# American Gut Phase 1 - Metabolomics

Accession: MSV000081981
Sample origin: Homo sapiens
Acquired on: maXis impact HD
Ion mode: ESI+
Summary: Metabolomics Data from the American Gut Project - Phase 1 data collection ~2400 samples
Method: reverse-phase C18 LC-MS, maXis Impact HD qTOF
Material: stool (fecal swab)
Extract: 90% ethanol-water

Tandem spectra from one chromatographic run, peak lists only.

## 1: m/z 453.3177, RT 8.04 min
strong (>30%): 453.324
medium (5-30%): 98.990 127.075 155.016 183.173 231.139 311.298 335.288 450.244
weak (<5%): 267.170 449.673

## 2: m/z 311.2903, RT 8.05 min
strong (>30%): 83.088 88.074 99.043 102.064 117.091 139.110 143.105 192.130 245.785 270.294
medium (5-30%): 97.061 125.094 309.283

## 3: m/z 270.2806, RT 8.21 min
strong (>30%): 270.282
medium (5-30%): 83.087 84.081 95.085 97.102 151.145 230.257

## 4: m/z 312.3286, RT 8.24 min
strong (>30%): 312.327
weak (<5%): 89.067 90.064 128.108 135.087 140.076 157.104 158.153 225.199 237.130 270.271

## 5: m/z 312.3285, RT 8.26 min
strong (>30%): 312.327
medium (5-30%): 98.983
weak (<5%): 81.068 98.096 155.107 215.175 252.198 255.129 270.274 293.215 295.219

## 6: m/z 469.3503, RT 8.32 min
strong (>30%): 469.351
medium (5-30%): 97.103 123.120 139.148 155.100 224.147 291.304 351.329 411.376 412.345 467.346 467.533
weak (<5%): 138.137 167.177 173.090 255.238 287.203 299.226 311.167 311.230 349.346 384.333 466.375 466.525 467.415

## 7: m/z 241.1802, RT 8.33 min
strong (>30%): 85.103 113.130 205.186

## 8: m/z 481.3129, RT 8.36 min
strong (>30%): 87.046 97.104 481.312
medium (5-30%): 88.048 89.055 117.055 117.089 163.146 175.129 199.173 227.201 251.133 261.165 304.293 311.294 325.311

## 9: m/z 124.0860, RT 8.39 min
strong (>30%): 124.086
medium (5-30%): 83.061

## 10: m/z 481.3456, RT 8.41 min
strong (>30%): 481.351
medium (5-30%): 81.072 311.316 335.075 345.332 421.264 479.360
weak (<5%): 191.176 219.200 224.129 240.881 291.204 316.233 445.442 462.436 467.346 479.323

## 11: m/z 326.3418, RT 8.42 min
strong (>30%): 326.345
medium (5-30%): 160.119 284.303 286.317 299.232
weak (<5%): 185.133 253.882 257.231 324.264 324.319

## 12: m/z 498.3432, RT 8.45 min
strong (>30%): 98.985 156.957 199.130 317.327 492.888 495.572 498.346
medium (5-30%): 87.043 97.105 101.095 135.116 162.903 170.065 199.167 223.118 267.262 311.286 317.159 341.328 376.365 496.369

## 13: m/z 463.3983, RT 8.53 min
strong (>30%): 311.293
medium (5-30%): 89.057 117.091 139.148 163.109 199.201 202.029 227.196 249.128 252.199 294.182 299.046 299.067 301.967 310.207 312.292 314.249 324.985 361.298 386.386 427.320 447.378 450.409
weak (<5%): 151.150 240.269 267.999 339.320 378.373 403.381 445.373

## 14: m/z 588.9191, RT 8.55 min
strong (>30%): 227.201
medium (5-30%): 87.043 117.089 133.090 171.136 175.129 177.110 197.931 199.167 203.134 228.206 271.229 283.262 303.175 311.292 451.336 466.404 475.996 558.028 585.438 585.910 586.060 586.434 587.050 587.417
weak (<5%): 81.031 83.087 90.062 107.071 115.108 186.117 263.149 299.230 316.229 509.878 553.842

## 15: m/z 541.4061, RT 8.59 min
strong (>30%): 541.411
medium (5-30%): 87.045 227.201 242.156 283.279 312.302 538.359 538.532
weak (<5%): 145.079 157.120 175.132 177.105 223.065 226.044 241.132 255.230 257.143 257.263 259.161 270.287 274.281 280.069 281.292 282.283 285.301 300.290 301.057 302.297 317.126 337.240 346.300 353.240 501.288 539.277 539.427 539.532

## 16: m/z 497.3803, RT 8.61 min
strong (>30%): 497.382
medium (5-30%): 98.984
weak (<5%): 87.043 95.087 110.109 111.119 120.090 125.128 138.133 145.093 151.151 153.158 172.044 184.104 187.034 195.208 213.160 213.858 215.098 233.160 257.252 267.172 311.292 312.290 356.389 410.128 433.336 441.352 454.314 455.001 480.380 485.819 494.309 494.417 495.312 495.566

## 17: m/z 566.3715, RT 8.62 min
strong (>30%): 227.201 566.374
medium (5-30%): 117.054 133.088 175.133 177.112 228.204 255.230 283.266 309.283 310.310 563.907 564.383
weak (<5%): 117.093 183.174 193.128 198.900 199.166 215.187 219.125 225.737 232.115 253.148 256.239 282.278 309.190 311.308 328.348 375.714 395.238 509.741 518.718 563.460 564.329

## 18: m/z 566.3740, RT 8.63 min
strong (>30%): 566.373
medium (5-30%): 117.092 227.203 228.207 284.293 310.312 311.315
weak (<5%): 81.068 89.061 109.100 133.100 165.167 175.135 176.133 199.172 200.137 214.138 220.222 233.177 255.224 281.302 282.284 283.284 284.267 297.261 299.311 301.203 309.273 324.823 326.282 341.189 501.390 506.443 563.369 563.418

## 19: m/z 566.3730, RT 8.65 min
strong (>30%): 227.202 310.311 566.375
medium (5-30%): 89.056 171.136 183.174 255.232 283.257 283.287 284.285 286.923 327.338 449.369 549.378 563.896 564.404
weak (<5%): 117.055 149.136 175.130 184.051 200.122 228.204 284.257 311.307 313.302 357.273 457.811

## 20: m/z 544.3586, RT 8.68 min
strong (>30%): 544.359
medium (5-30%): 102.073 171.137 183.175 227.203 279.184 542.378
weak (<5%): 81.027 87.044 88.111 109.067 131.075 151.098 162.900 171.095 179.180 197.121 202.078 213.105 228.204 255.233 283.265 308.236 325.308 341.182 375.067 390.246 488.373 540.468 540.528 542.071 542.552

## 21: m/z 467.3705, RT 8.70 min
strong (>30%): 467.377
medium (5-30%): 81.070 94.076 166.058 208.031 225.045 227.195 236.243 241.188 265.172 282.998 289.300 295.277 355.077 405.337 450.299 465.313
weak (<5%): 95.086 217.159 278.243 299.060 395.315 408.424

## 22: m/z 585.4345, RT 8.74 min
strong (>30%): 585.434
medium (5-30%): 117.089 582.446 583.420
weak (<5%): 81.068 111.122 117.041 122.990 144.001 163.145 171.142 179.183 188.107 206.138 210.923 224.977 227.201 232.169 232.913 233.169 244.146 245.944 274.932 291.175 299.169 310.281 329.320 345.343 371.989 380.890 393.970 457.241 527.396 558.007 563.398 582.876

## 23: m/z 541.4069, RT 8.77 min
strong (>30%): 541.409
medium (5-30%): 87.042 117.095 223.072 283.268 285.305 535.892 538.259 538.552 539.392
weak (<5%): 155.090 186.123 193.101 203.131 212.155 233.165 255.231 256.228 256.264 298.082 311.294 313.309 340.297 415.656 476.404 496.420 503.321 503.796 505.309 537.278 538.412 539.470

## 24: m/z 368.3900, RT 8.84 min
strong (>30%): 368.391
medium (5-30%): 200.201 230.989 265.015 349.313 351.285 365.374 366.162
weak (<5%): 224.090 285.025

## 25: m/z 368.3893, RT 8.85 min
strong (>30%): 368.390
medium (5-30%): 121.101 133.091 184.168 185.085 193.119 200.179 200.206 256.266 314.314 349.040 365.370 366.376
weak (<5%): 184.072 271.218 284.296 349.324

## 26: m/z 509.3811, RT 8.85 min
strong (>30%): 89.060 98.985 153.093 161.062 171.137 183.108 207.195 227.199 228.207 256.270 267.173 271.063 271.281 282.290 356.230 422.346 466.391 478.951 507.165 507.537
medium (5-30%): 435.360

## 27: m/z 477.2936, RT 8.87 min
strong (>30%): 98.984
medium (5-30%): 116.994 267.175 435.362 436.368
weak (<5%): 82.051 147.117 253.046 268.180 309.114 365.178 435.273

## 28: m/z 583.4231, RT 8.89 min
strong (>30%): 583.415
medium (5-30%): 87.042 89.061 98.982 101.058 129.053 168.868 173.135 179.190 182.914 190.168 205.154 210.923 225.184 229.040 233.172 235.167 243.934 251.760 265.940 280.271 282.284 283.258 284.274 314.063 346.363 415.255 475.989 508.683 557.293 558.016 564.492 565.372 567.254 581.450 581.535

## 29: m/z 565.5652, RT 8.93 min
strong (>30%): 282.281 310.310 565.572
medium (5-30%): 85.100 87.082 96.091 97.063 108.085 117.091 119.058 142.884 186.126 215.140 233.172 247.240 277.175 281.295 283.281 296.294 297.319 299.307 300.311 309.328 311.161 311.318 327.341 331.186 378.294 396.224 447.301 505.337 547.379 562.316 563.379
weak (<5%): 265.254 312.272

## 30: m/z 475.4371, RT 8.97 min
strong (>30%): 98.984
medium (5-30%): 267.173 435.352 436.351 473.303
weak (<5%): 98.112 115.078 116.999 124.929 227.201 253.050 268.182 284.284 285.192 313.249 367.276 472.323 475.436
